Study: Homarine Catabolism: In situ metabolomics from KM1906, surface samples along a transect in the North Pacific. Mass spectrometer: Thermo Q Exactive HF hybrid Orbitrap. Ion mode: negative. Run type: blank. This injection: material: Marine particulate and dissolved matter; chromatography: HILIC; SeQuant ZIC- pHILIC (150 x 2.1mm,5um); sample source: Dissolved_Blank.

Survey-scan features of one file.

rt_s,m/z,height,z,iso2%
893,63.961,6.3e4,-,-
894,103.998,7.2e4,-,-
894,146.097,6.8e4,-,-
894,100.039,5.7e4,-,-
895,256.236,8.3e4,-,-
896,124.051,1.3e5,-,-
896,129.030,5.0e4,-,-
897,212.132,1.4e5,-,-
897,87.008,8.4e4,-,-
897,88.003,8.1e4,-,-
897,65.997,7.3e4,-,-
897,335.902,6.9e4,-,-
897,114.019,6.8e4,-,-
897,135.035,6.4e4,-,-
897,536.817,5.6e4,-,-
899,212.240,1.2e5,-,-
899,133.040,4.8e4,-,-
900,158.016,5.2e4,-,-
900,311.902,4.2e4,-,-
900,78.958,7.7e4,-,-
900,150.937,6.2e4,-,-
900,169.086,5.2e4,-,-
901,158.934,3.9e4,-,-
902,66.009,1.2e5,-,-
902,199.170,7.7e4,-,-
902,162.067,6.3e4,-,-
903,122.967,2.2e5,-,-
903,61.009,5.8e4,-,-
903,72.008,5.5e4,-,-
903,123.931,4.3e4,-,-
904,280.903,8.3e4,-,-
904,174.947,6.1e4,-,-
904,123.909,5.5e4,-,-
906,216.921,6.5e4,-,-
906,297.918,6.0e4,-,-
906,256.237,5.7e4,-,-
907,234.921,6.0e4,-,-
908,195.992,8.7e4,-,-
908,61.036,8.1e4,-,-
908,360.888,6.3e4,-,-
